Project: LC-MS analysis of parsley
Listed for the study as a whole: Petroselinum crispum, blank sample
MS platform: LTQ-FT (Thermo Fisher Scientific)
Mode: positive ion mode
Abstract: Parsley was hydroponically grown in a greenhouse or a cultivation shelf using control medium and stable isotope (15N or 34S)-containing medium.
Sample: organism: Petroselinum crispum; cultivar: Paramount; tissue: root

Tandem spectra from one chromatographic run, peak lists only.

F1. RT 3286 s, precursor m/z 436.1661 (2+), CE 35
#m/e	rel_int %
362.664	100.0
371.715	26.4
308.162	11.3
398.711	10.8
426.826	9.1
417.257	6.9
590.286	5.7
564.246	5.4
418.340	5.2
320.157	5.0
719.295	3.9
566.402	3.2
595.332	3.1
130.028	2.3

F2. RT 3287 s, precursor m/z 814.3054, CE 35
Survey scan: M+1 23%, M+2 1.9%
#m/e	rel_int %
798.390	100.0
686.315	28.9
687.395	27.4
669.321	21.5
797.609	21.1
668.351	11.5
685.475	6.5
780.385	4.4
611.339	4.3
612.264	3.9
651.376	2.4
667.566	2.3
741.193	2.2

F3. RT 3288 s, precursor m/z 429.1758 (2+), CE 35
#m/e	rel_int %
364.670	100.0
355.805	59.5
391.711	24.5
584.230	17.2
421.222	12.7
599.357	12.7
550.290	11.6
327.228	11.4
291.705	10.2
420.177	9.7
308.092	8.6
129.993	7.0
581.364	6.7
313.113	6.5

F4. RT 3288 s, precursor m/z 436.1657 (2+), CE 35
#m/e	rel_int %
362.675	100.0
371.655	25.2
398.661	13.4
308.216	12.3
426.933	9.3
417.272	7.2
564.290	6.5
719.314	5.5
418.354	5.4
320.164	4.5
590.213	4.3
427.786	3.8
595.341	3.5
392.297	2.6

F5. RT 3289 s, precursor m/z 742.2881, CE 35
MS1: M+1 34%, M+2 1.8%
#m/e	rel_int %
724.266	100.0
706.350	46.0
577.332	34.3
595.322	32.0
725.248	9.2
649.329	6.0
613.209	5.9
707.344	5.2
578.433	4.1
492.238	3.8
631.315	3.5
667.329	3.3
417.277	3.3
596.323	2.9

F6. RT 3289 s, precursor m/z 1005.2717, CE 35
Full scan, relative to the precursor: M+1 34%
#m/e	rel_int %
975.243	100.0
519.236	18.7
987.356	13.1
986.526	7.2
875.538	3.7

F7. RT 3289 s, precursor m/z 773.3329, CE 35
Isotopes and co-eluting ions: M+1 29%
#m/e	rel_int %
755.358	100.0
754.254	32.4
736.305	14.1
643.337	12.3
611.295	10.2
625.406	8.6
737.347	6.5
740.314	6.1
612.383	4.2
626.404	3.8
718.315	3.7
741.340	3.4
723.315	2.3
697.505	2.2

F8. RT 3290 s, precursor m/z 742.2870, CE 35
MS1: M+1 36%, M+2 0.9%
#m/e	rel_int %
724.280	100.0
706.332	47.9
577.349	39.8
595.338	32.0
649.325	6.5
613.244	5.8
631.331	4.1
725.240	3.8
492.268	3.7
417.289	3.2
667.357	3.0
399.377	2.7
707.384	2.5
449.313	2.4

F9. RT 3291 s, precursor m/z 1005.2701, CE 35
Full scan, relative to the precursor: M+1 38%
#m/e	rel_int %
975.171	100.0
987.213	12.2
519.222	11.7
986.273	7.4
857.377	3.0
703.205	2.1

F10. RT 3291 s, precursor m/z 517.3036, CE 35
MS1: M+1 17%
#m/e	rel_int %
500.340	100.0
483.368	36.0
388.396	27.9
371.357	20.1
248.058	20.0
387.338	19.9
437.321	16.5
482.295	16.5
324.278	16.2
307.210	16.1
353.194	15.2
354.241	14.9
261.183	13.0
336.193	11.7

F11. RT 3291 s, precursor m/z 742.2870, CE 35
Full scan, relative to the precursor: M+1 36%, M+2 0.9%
#m/e	rel_int %
725.262	100.0
707.326	47.4
578.337	33.2
596.308	26.0
726.345	24.3
708.362	13.3
577.319	8.1
579.398	7.8
597.412	7.0
595.318	6.0
614.241	5.5
650.480	4.2
668.253	4.0
689.360	2.8

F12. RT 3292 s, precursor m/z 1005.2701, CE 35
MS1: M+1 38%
#m/e	rel_int %
975.163	100.0
976.231	65.2
987.298	14.1
519.351	13.7
988.298	12.9
518.740	5.1
520.100	3.7
954.816	3.6
858.250	2.6
827.333	2.4
728.348	2.2
